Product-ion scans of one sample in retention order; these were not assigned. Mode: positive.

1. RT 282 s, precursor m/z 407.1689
<masses>243.0995 255.1008 255.1375 257.1165 259.1299 269.1161 273.1077 283.1310 285.1118 287.1272 297.1109 297.1461 301.1081 301.1374 311.1265 315.1228 315.1563 325.1419 329.1017 329.1394 333.1430 343.1169 343.1541 345.1337 347.1136 347.1527 357.1380 361.1238 361.1665 363.1424 371.1503 375.1113 375.1528 389.1170 389.1637 407.1721</masses>
<heights>64 63 54 69 65 69 65 79 64 54 68 62 88 88 68 77 87 71 94 125 62 94 154 57 80 92 81 97 123 60 93 69 136 112 276 1000</heights>

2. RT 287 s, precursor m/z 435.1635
<masses>241.1221 259.1321 283.1308 285.1484 287.1285 293.1171 297.1099 297.1492 311.1280 315.1231 325.1071 325.1449 327.1612 329.1398 329.1747 339.1232 343.1185 343.1557 353.1407 357.1316 361.1359 371.1509 373.1603 375.1095 375.1486 385.1332 389.1637 391.1308 391.1748 399.1462 399.1829 403.1435 403.1878 417.1556 417.2016 435.1658</masses>
<heights>26 27 39 31 26 33 48 28 44 30 24 36 27 69 28 36 43 41 36 71 30 72 54 29 71 28 63 41 40 26 29 86 28 120 38 1000</heights>

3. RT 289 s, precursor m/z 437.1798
<masses>189.0906 217.0854 273.1119 287.1256 295.1320 297.1490 299.1276 301.1434 303.1239 313.1436 317.1401 327.1235 327.1582 331.1196 331.1562 341.1392 345.1371 355.1562 359.1139 359.1494 363.1534 373.1678 375.1428 375.1791 377.1290 377.1684 387.1527 391.1443 391.1886 392.1706 393.1503 401.1627 405.1161 405.1663 419.1371 419.1781</masses>
<heights>278 269 270 376 429 284 388 270 353 524 297 367 289 317 449 543 278 272 314 557 276 522 369 282 298 441 378 404 380 296 510 487 466 842 488 1000</heights>

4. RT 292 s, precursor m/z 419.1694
<masses>229.1213 241.1216 267.1019 269.1166 271.1331 281.1171 285.1124 285.1489 295.1329 299.1293 313.1081 313.1436 323.1291 327.1265 327.1541 331.1194 331.1555 337.1426 341.1030 341.1409 345.1360 355.1547 357.1705 359.1138 359.1527 369.1363 373.1293 373.1691 375.1397 383.1476 387.1106 387.1541 391.1511 401.1233 401.1626 419.1732</masses>
<heights>38 35 35 36 39 43 48 39 60 36 41 66 35 64 63 47 42 41 38 105 56 98 54 52 82 42 52 97 42 49 37 94 38 41 145 1000</heights>

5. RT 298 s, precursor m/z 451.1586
<masses>167.0698 201.0914 207.1012 229.1222 243.1017 255.1025 259.0960 285.1113 287.1258 295.1328 299.1283 309.1486 313.1078 327.1240 327.1589 331.1598 337.1445 341.1412 345.1397 373.1318 373.1709 377.1700 387.1465 387.1825 389.1585 391.1415 401.1698 405.1539 405.2013 407.1694 415.1815 419.1421 419.1873 433.1550 433.2023 451.1530</masses>
<heights>33 38 29 29 38 28 30 37 29 41 50 32 33 59 37 35 33 39 34 29 54 40 31 35 47 53 37 80 31 36 57 36 51 84 81 1000</heights>

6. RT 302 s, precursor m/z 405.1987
<masses>90.9940 113.0593 141.0847 142.0880 149.0359 150.0391 164.0815 405.1992</masses>
<heights>159 132 755 30 985 45 60 1000</heights>

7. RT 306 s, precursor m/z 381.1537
<masses>123.0803 165.0908 193.0842 209.0779 215.1065 229.1215 233.1168 235.0947 243.1007 243.1363 247.1315 257.1167 259.1310 261.1089 271.0958 271.1315 275.1258 285.1117 285.1471 289.1027 289.1432 299.1281 299.1600 303.1213 307.1297 317.1390 319.1533 321.1327 331.1162 335.1464 345.1343 345.1713 349.1311 353.1736 363.1398 363.1876</masses>
<heights>353 364 351 377 466 396 500 404 413 342 484 579 340 575 355 417 702 537 330 448 544 445 416 1000 315 816 501 712 332 657 620 426 518 351 868 680</heights>

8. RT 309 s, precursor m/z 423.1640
<masses>123.0796 201.0901 223.0940 227.1066 229.1219 257.1162 259.1315 271.1325 273.1472 285.1107 289.1424 299.1275 301.1447 303.1191 313.1072 313.1443 317.1383 327.1223 331.1179 331.1551 341.1379 341.1750 345.1342 345.1707 359.1490 361.1634 363.1488 373.1256 377.1623 379.1724 387.1386 387.1850 391.1433 405.1512 405.2063 423.1603</masses>
<heights>43 46 83 57 44 51 53 46 49 73 43 81 44 65 58 61 102 95 49 50 53 56 115 46 94 67 95 49 104 50 58 49 105 126 60 1000</heights>

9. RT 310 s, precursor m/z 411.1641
<masses>123.0794 161.0957 173.0959 177.0905 181.0853 193.0851 203.1057 213.0907 217.1231 229.1219 231.1015 245.1167 259.0962 259.1338 269.1162 273.1102 287.1269 297.1121 301.1435 305.1383 315.1236 319.1240 323.1288 329.1389 329.1752 333.1303 337.1418 347.1493 351.1559 361.1302 365.1764 375.1390 379.1387 383.1516 393.1531 411.1679</masses>
<heights>158 142 123 116 124 118 122 145 119 136 122 177 134 121 158 254 240 164 135 193 277 154 130 164 120 291 134 245 235 120 256 225 223 117 298 1000</heights>

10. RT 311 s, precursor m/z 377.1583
<masses>217.1214 227.1060 229.1212 241.1218 243.1002 243.1360 245.1142 253.1223 257.1158 257.1542 267.1382 269.1534 271.0956 271.1312 275.1251 281.1170 285.1124 285.1471 289.1081 289.1442 295.1335 299.1285 303.1211 313.1095 313.1447 315.1593 317.1047 317.1410 331.1194 331.1560 341.1400 345.1415 359.1126 359.1526 359.1885 377.1610</masses>
<heights>33 32 31 35 37 30 27 34 42 28 34 28 32 72 29 31 41 54 32 55 37 85 35 31 108 36 33 88 37 132 54 68 29 137 33 1000</heights>

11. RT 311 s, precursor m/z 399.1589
<masses>90.9940 113.0593 123.0790 135.0469 149.0359 161.0625 195.1006 199.0731 213.1262 239.1056 243.0998 257.1161 279.1373 283.1320 293.1178 293.1519 297.1471 303.1225 307.1297 309.1484 311.1274 321.1443 325.1450 325.1774 335.1278 335.1664 339.1237 339.1566 353.1388 353.1736 357.1702 367.1583 371.1480 371.1858 381.1294 381.1732</masses>
<heights>168 155 59 869 1000 93 58 130 56 58 62 59 66 65 79 57 60 75 67 51 99 55 97 74 51 128 182 149 145 232 52 84 83 55 98 177</heights>

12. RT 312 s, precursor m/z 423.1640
<masses>167.0697 189.0901 203.1054 219.1005 223.0934 237.1080 243.1011 257.1148 271.0953 271.1328 283.1321 285.1098 289.1420 299.1271 303.1234 313.1059 313.1427 317.1397 327.1221 327.1590 331.1194 331.1542 335.1488 341.1381 345.1343 359.1499 361.1603 363.1441 373.1265 377.1615 387.1463 387.1868 391.1434 405.1492 405.2024 423.1594</masses>
<heights>53 47 53 51 111 68 52 66 51 49 48 62 64 104 67 50 67 95 88 53 61 54 49 53 131 121 63 133 66 118 52 53 98 156 90 1000</heights>

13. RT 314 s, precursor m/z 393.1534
<masses>203.1057 227.1059 241.1217 243.1371 245.1155 255.1008 259.1306 269.1164 271.1320 273.1101 283.1321 287.1288 297.1162 297.1444 301.1036 301.1450 305.1400 305.1682 311.1324 311.1585 315.1245 315.1605 319.1555 329.1401 329.1761 331.1547 333.1367 333.1740 347.1520 347.1889 357.1320 357.1649 361.1258 375.1463 375.1805 393.1488</masses>
<heights>41 43 53 44 52 56 49 86 49 63 51 115 50 49 45 67 54 45 41 45 110 69 45 112 86 52 96 43 133 49 68 71 58 146 88 1000</heights>

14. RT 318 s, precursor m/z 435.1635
<masses>241.1205 269.1165 283.1313 287.1240 295.1333 297.1112 301.1432 311.1265 311.1631 315.1217 325.1422 329.1381 339.1220 339.1591 343.1205 343.1539 347.1502 353.1379 357.1324 357.1693 361.1257 371.1464 371.1870 373.1615 375.1427 385.1265 389.1578 389.2076 391.1726 399.1356 399.1829 403.1385 403.1914 417.1486 417.1998 435.1602</masses>
<heights>37 47 54 35 33 50 37 77 45 41 43 62 52 40 42 50 41 52 87 60 39 74 54 44 57 34 89 34 40 38 44 63 38 105 73 1000</heights>

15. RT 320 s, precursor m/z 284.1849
<masses>89.0828 110.1415 150.8856 152.0202 152.1786 156.0886 160.0576 169.0857 193.1224 207.8886 224.1520 238.1303 242.1232 246.8609 256.0629 256.1016 256.1384 256.1716 261.0423 264.0563 266.0844 266.1489 268.0515 269.0952</masses>
<heights>294 452 266 300 312 266 286 277 484 293 290 566 270 379 332 657 1000 465 748 656 268 520 535 592</heights>

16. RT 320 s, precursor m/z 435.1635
<masses>109.0645 149.0957 241.1224 255.1385 257.1154 267.1400 283.1323 287.1291 297.1140 297.1469 311.1287 311.1641 315.1240 315.1598 325.1442 329.1393 329.1759 339.1240 339.1609 343.1204 343.1551 353.1442 357.1360 357.1717 371.1503 371.1835 373.1649 375.1442 389.1596 391.1364 391.1731 399.1831 403.1361 417.1467 417.1998 435.1600</masses>
<heights>38 37 37 36 43 39 51 37 38 48 82 42 56 50 41 115 43 61 48 39 79 41 88 38 73 66 51 88 100 36 66 60 68 96 81 1000</heights>

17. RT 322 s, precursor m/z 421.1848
<masses>269.1168 271.1338 283.0945 283.1326 287.1246 297.1133 297.1492 299.1285 301.1076 301.1428 311.1288 311.1638 315.1261 315.1594 325.1076 325.1452 329.1398 329.1767 339.1600 343.1192 343.1553 347.1521 357.1386 357.1692 361.1263 361.1614 371.1522 375.1396 375.1813 377.1567 385.1667 389.1207 389.1652 403.1390 403.1762 421.1899</masses>
<heights>85 61 76 59 70 77 103 61 67 79 70 61 101 100 64 81 101 65 77 90 137 69 101 147 122 99 70 109 143 97 94 68 110 81 176 1000</heights>

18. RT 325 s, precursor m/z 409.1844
<masses>209.0784 215.1062 243.1015 247.0939 257.1168 259.1300 261.1104 267.1369 271.0942 271.1326 285.1116 285.1459 289.1050 299.1285 303.1244 303.1592 313.1075 313.1445 317.1414 327.1598 331.1207 331.1563 345.1333 345.1690 347.1510 347.1802 349.1300 359.1470 363.1407 363.1848 373.1665 377.1195 377.1769 391.1303 391.1757 409.1865</masses>
<heights>120 82 102 81 92 82 84 74 76 92 113 95 97 97 114 111 113 124 89 119 104 118 102 119 82 76 113 79 116 98 111 86 74 97 191 1000</heights>

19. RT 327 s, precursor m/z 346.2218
<masses>174.0905 268.1345 286.1117 286.1454 300.1252 300.1617 314.1023 314.1372 318.1362 318.1703 328.1201 328.1560 328.1921</masses>
<heights>182 119 164 294 167 260 136 1000 113 123 286 528 131</heights>

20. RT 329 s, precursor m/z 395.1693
<masses>123.0796 137.0957 151.0750 173.0954 189.0905 209.0784 215.1061 217.1212 229.1224 243.1021 243.1363 247.0951 257.1168 261.1070 271.1317 275.1262 285.1132 285.1469 289.1045 289.1430 299.1276 303.1187 303.1588 307.1521 313.1440 317.1026 317.1390 331.1542 333.1699 335.1515 345.1350 349.1649 359.1498 363.1489 377.1557 395.1653</masses>
<heights>56 55 60 58 53 68 63 56 64 55 68 54 76 55 106 65 71 78 73 93 124 61 80 134 73 54 149 149 58 112 84 115 91 102 174 1000</heights>

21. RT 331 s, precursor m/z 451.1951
<masses>123.0803 177.0904 257.1175 269.1170 273.1122 283.1331 285.1129 285.1485 299.1288 303.1233 309.1474 313.1086 313.1446 327.1232 327.1600 329.1393 331.1196 341.1392 345.1325 345.1713 355.1184 355.1553 359.1487 369.1703 373.1255 373.1635 387.1841 391.1431 391.1821 401.1688 405.1957 407.1680 419.1262 419.1848 433.1510 433.1912</masses>
<heights>605 550 510 533 534 555 698 550 548 609 666 584 910 662 915 565 649 618 640 746 721 877 590 696 707 797 875 519 722 572 766 511 645 644 817 1000</heights>

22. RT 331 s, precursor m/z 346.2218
<masses>174.0908 286.1111 286.1461 300.1272 300.1643 314.1376 328.1209 328.1580</masses>
<heights>147 60 200 56 141 1000 80 163</heights>

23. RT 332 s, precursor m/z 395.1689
<masses>123.0800 151.0751 177.0897 191.0683 193.0849 209.0782 223.0929 229.1219 231.0994 243.1007 243.1366 245.1153 247.1307 249.1086 257.1167 261.1099 271.1316 275.1255 285.1122 285.1500 289.1086 289.1408 297.1841 299.1275 303.1228 307.1524 313.1437 317.1392 331.1548 335.1477 345.1320 349.1646 359.1494 363.1486 377.1571 395.1646</masses>
<heights>63 56 60 51 66 64 59 60 52 51 76 63 58 53 82 79 91 77 60 56 61 100 90 82 67 81 88 134 145 104 91 126 96 86 159 1000</heights>

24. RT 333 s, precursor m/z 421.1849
<masses>205.0836 241.1217 255.1010 255.1370 269.1161 283.1334 287.1259 291.1182 297.1135 297.1501 301.1094 301.1447 311.1278 311.1604 315.1241 315.1603 325.1452 329.1413 333.1704 339.1613 343.1193 343.1557 347.1441 357.1712 359.1848 361.1266 361.1646 371.1523 375.1402 375.1815 377.1600 385.1677 389.1629 403.1387 403.1759 421.1881</masses>
<heights>49 53 46 56 58 69 53 49 50 74 46 75 48 45 60 91 81 58 62 61 78 101 50 110 49 82 90 46 54 125 58 81 70 56 167 1000</heights>

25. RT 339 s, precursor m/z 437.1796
<masses>123.0801 165.0904 193.0849 207.1000 209.0783 220.0960 231.1002 243.1364 253.1236 257.1164 269.1529 285.1123 287.1225 299.1270 303.1221 313.1427 317.1382 327.1218 327.1591 331.1183 331.1539 341.1386 345.1346 349.1639 355.1527 359.1496 363.1429 373.1648 375.1820 377.1595 387.1412 391.1760 401.1553 405.1558 419.1682 437.1758</masses>
<heights>55 57 63 53 57 59 59 59 59 68 69 58 56 99 54 109 96 76 87 55 90 105 73 62 70 146 78 105 68 99 72 87 68 83 126 1000</heights>

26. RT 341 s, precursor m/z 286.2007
<masses>62.0820 109.0646 119.0556 129.1547 204.1415 212.1150 222.1566 226.0919 232.1412 240.1100 240.1444 241.1210 242.1233 244.1033 244.1406 250.1528 258.1157 258.1514 266.0722 268.0980 268.1406 271.1099</masses>
<heights>335 358 216 239 227 399 514 402 1000 284 402 362 338 263 262 283 472 445 295 645 639 452</heights>

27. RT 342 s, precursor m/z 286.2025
<masses>232.1398 240.1670 268.1376</masses>
<heights>1000 578 492</heights>

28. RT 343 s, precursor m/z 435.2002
<masses>135.0471 184.9940 215.1064 269.1166 271.1324 283.1336 297.1117 311.1281 311.1638 313.1437 315.1248 315.1588 325.1440 329.1394 329.1746 339.1227 339.1603 343.1162 343.1552 347.1479 353.1755 357.1341 357.1650 371.1536 371.1831 373.1616 373.1998 375.1420 375.1846 389.1546 389.1993 391.1740 399.1788 403.1326 417.1464 417.1957</masses>
<heights>901 1000 377 402 374 388 398 641 499 488 498 362 511 758 389 410 631 381 542 370 516 727 684 528 693 392 385 605 424 417 531 481 412 599 766 967</heights>

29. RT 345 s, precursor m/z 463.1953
<masses>123.0801 151.0754 153.0544 173.0958 189.0908 283.1332 295.1335 297.1142 297.1495 307.1326 311.1292 313.1446 321.1482 325.1440 339.1234 339.1604 343.1553 353.1396 353.1768 357.1351 357.1717 367.1554 371.1516 381.1700 385.1653 389.1603 399.1796 401.1944 403.1773 417.1924 419.1629 427.1730 431.1371 431.1794 445.1878 445.2299</masses>
<heights>349 400 383 407 385 402 387 442 410 385 522 398 362 653 351 786 494 488 480 418 698 727 513 364 726 448 648 400 677 625 471 521 382 570 1000 387</heights>

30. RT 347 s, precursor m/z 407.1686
<masses>123.0800 177.0907 193.0848 205.0844 229.1216 241.1210 255.1396 259.0957 259.1316 269.1168 269.1533 283.1322 287.1271 297.1479 301.1430 311.1278 315.1229 315.1589 319.1526 325.1433 325.1801 329.1385 329.1741 343.1542 343.1908 345.1683 347.1493 357.1339 361.1661 363.1762 371.1464 371.1862 375.1414 389.1559 389.2012 407.1649</masses>
<heights>40 32 32 33 34 42 37 32 40 48 33 60 57 52 77 59 57 62 71 37 33 116 33 79 42 51 93 40 97 38 51 38 53 115 87 1000</heights>

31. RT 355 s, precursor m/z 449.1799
<masses>109.0644 123.0804 139.0749 151.0745 269.1178 283.1330 297.1490 301.1445 311.1281 325.1451 325.1809 327.1607 329.1374 339.1602 343.1552 343.1915 353.1391 353.1762 357.1342 357.1701 361.1595 361.2006 367.1914 371.1501 371.1887 385.1642 385.2008 387.1795 389.1573 399.1420 403.1721 405.1891 417.1515 431.1627 431.2166 449.1753</masses>
<heights>45 42 38 35 43 50 49 35 57 45 37 44 55 47 67 39 59 44 46 41 45 50 42 96 43 62 51 37 67 40 71 43 62 82 61 1000</heights>

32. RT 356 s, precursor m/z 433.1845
<masses>123.0801 149.0953 151.0745 203.1062 269.1149 281.1547 285.1135 295.1318 299.1264 309.1465 313.1419 323.1255 323.1636 327.1208 327.1575 337.1417 341.1404 341.1716 345.1707 351.1576 355.1534 359.1437 369.1681 369.2057 371.1841 373.1239 373.1647 383.1472 387.1416 387.1803 389.1523 397.1649 401.1607 415.1277 415.1718 433.1868</masses>
<heights>42 44 42 44 40 43 41 49 41 64 70 42 41 51 95 63 61 57 52 53 109 43 91 48 42 49 88 49 41 90 49 58 66 47 121 1000</heights>

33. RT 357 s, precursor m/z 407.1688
<masses>123.0799 163.0745 177.0905 193.0849 235.0944 241.1222 255.1373 259.1321 269.1167 273.1477 283.1333 287.1286 297.1141 297.1447 301.1453 311.1289 315.1611 319.1538 319.1904 325.1445 329.1397 329.1764 343.1559 343.1924 345.1694 345.2067 347.1515 357.1357 361.1660 361.2049 371.1505 371.1887 375.1397 389.1540 389.2015 407.1643</masses>
<heights>41 34 35 36 47 41 44 43 49 39 61 58 38 37 89 70 45 74 35 35 124 50 75 41 52 37 87 47 93 36 46 41 52 114 82 1000</heights>

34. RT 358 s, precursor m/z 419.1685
<masses>109.0642 141.0846 163.0510 203.1057 253.1226 281.1529 285.1101 285.1498 295.1331 299.1278 309.1492 313.1439 313.1796 323.1284 327.1229 327.1598 331.1550 337.1817 341.1387 341.1749 345.1383 345.1645 355.1595 355.1856 357.1677 359.1502 359.1873 369.1346 373.1631 373.2003 375.1804 383.1862 387.1451 401.1547 401.2000 419.1651</masses>
<heights>34 51 40 32 37 32 39 35 48 59 34 66 34 42 39 57 55 35 76 64 33 35 67 72 37 82 47 31 82 60 41 47 53 90 91 1000</heights>

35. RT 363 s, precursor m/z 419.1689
<masses>123.0802 141.0844 163.0515 215.1051 241.1212 257.1140 271.1337 281.1161 285.1471 295.1336 297.1488 299.1274 299.1638 309.1488 313.1438 313.1787 327.1217 327.1588 331.1530 331.1895 341.1393 341.1748 345.1684 355.1544 355.1914 357.1691 359.1495 359.1878 373.1620 373.2030 375.1790 383.1852 387.1401 401.1527 401.2003 419.1642</masses>
<heights>32 59 71 30 32 32 36 34 31 31 33 61 35 38 73 38 43 56 54 47 89 58 43 51 65 38 85 38 69 55 55 41 47 88 73 1000</heights>

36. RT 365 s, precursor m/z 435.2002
<masses>123.0797 269.1170 283.1331 285.1482 287.1288 297.1106 297.1459 311.1288 311.1642 315.1236 315.1596 325.1804 329.1389 329.1752 339.1234 339.1597 343.1550 347.1473 347.1793 353.1749 357.1376 357.1633 371.1501 371.1870 373.1588 373.1985 375.1413 375.1804 389.1515 389.2002 399.1785 403.1344 403.1766 417.1537 417.1927 435.2063</masses>
<heights>75 59 72 65 62 68 73 72 88 73 78 54 108 68 59 89 79 57 70 69 88 93 61 96 57 60 84 92 65 108 82 54 61 85 159 1000</heights>

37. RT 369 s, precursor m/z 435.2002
<masses>229.1211 235.0936 241.1231 245.1162 249.1089 263.0922 264.0977 283.1329 287.1265 297.1169 297.1445 311.1295 311.1658 313.1458 325.1449 329.1396 329.1775 339.1238 339.1610 343.1562 347.1855 357.1334 357.1675 371.1497 371.1876 375.1404 375.1813 385.1653 389.1611 389.1999 391.1711 399.1804 403.1431 417.1553 417.1938 435.2049</masses>
<heights>67 56 59 53 55 129 61 65 55 61 64 75 73 61 65 105 57 62 104 79 55 92 112 65 93 57 87 60 61 98 54 86 66 66 131 1000</heights>

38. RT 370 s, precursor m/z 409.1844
<masses>123.0797 165.0891 177.0904 181.0844 191.1054 193.0839 203.1062 207.0998 209.0783 215.1070 219.1015 221.1152 229.1227 237.1085 243.1371 253.1230 257.1534 271.1320 285.1484 289.1398 295.1528 299.1289 303.1598 313.1442 317.1399 327.1603 331.1549 345.1708 347.1837 349.1641 363.1819 373.1620 377.1619 391.1729 391.2103 409.1799</masses>
<heights>95 86 73 74 81 106 68 72 110 79 72 81 94 93 81 68 76 106 112 73 132 76 84 108 75 93 152 133 97 101 104 93 112 146 86 1000</heights>

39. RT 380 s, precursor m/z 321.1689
<masses>177.0902 233.1506 243.1373 257.1524 259.1662 261.1089 261.1470 275.1617 285.1476 303.1565 321.1662</masses>
<heights>10 302 12 13 92 13 15 85 12 114 1000</heights>

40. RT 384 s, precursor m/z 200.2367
<masses>116.1430 177.0695 200.2367</masses>
<heights>9 11 1000</heights>

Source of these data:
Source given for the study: environmental samples
Instrument: Q Exactive
Material: deep seawater dissolved organic matter
Setting: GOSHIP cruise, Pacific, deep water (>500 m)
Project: Refractory Dissolved Organic Matter Project - Lab
